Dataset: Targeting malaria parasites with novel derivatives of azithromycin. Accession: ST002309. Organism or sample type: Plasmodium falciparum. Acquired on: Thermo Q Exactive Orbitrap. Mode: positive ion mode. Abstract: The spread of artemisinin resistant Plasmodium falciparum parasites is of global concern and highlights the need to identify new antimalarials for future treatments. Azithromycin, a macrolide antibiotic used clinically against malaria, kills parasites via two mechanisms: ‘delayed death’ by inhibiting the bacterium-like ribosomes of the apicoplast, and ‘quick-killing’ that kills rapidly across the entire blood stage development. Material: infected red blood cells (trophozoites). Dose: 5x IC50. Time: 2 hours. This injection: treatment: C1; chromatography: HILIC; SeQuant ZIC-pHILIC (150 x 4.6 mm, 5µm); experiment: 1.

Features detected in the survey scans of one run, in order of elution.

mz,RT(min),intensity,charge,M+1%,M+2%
685.560,3.69,2.1e5,-,-,-
753.552,3.69,2.0e5,-,-,-
646.614,3.69,1.7e5,-,-,-
513.319,3.69,1.7e5,-,-,-
663.454,3.69,1.6e5,-,-,-
90.066,3.71,1.9e5,-,-,-
85.170,3.71,8.0e4,-,-,-
724.526,3.72,2.0e5,-,-,-
785.660,3.80,1.8e5,-,-,-
87.397,3.81,1.9e5,-,-,-
86.728,3.81,1.8e5,-,-,-
89.954,3.83,1.6e5,-,-,-
223.096,3.83,1.2e5,-,-,-
92.045,3.84,1.3e5,-,-,-
737.578,3.86,1.7e5,-,-,-
87.847,3.86,1.2e5,-,-,-
708.543,3.88,1.7e5,-,-,-
90.178,3.88,1.4e5,-,-,-
190.269,3.88,1.0e5,-,-,-
184.067,3.91,2.1e5,-,-,-
86.066,3.92,1.7e5,-,-,-
85.101,3.94,2.1e5,-,-,-
184.074,3.95,2.1e5,-,-,-
89.618,3.95,1.4e5,-,-,-
786.675,3.97,2.2e5,-,-,-
451.288,3.97,1.5e5,-,-,-
313.258,4.00,1.4e5,-,-,-
315.279,4.03,1.7e5,-,-,-
190.395,4.03,1.4e5,-,-,-
404.244,4.04,2.0e5,-,-,-
685.550,4.04,1.8e5,-,-,-
750.540,4.04,1.7e5,-,-,-
327.006,4.04,1.4e5,-,-,-
708.542,4.06,1.8e5,-,-,-
87.733,4.07,1.1e5,-,-,-
362.326,4.12,1.9e5,-,-,-
92.045,4.12,1.3e5,-,-,-
758.495,4.13,2.2e5,-,-,-
787.663,4.16,2.2e5,-,-,-
752.558,4.18,1.3e5,-,-,-
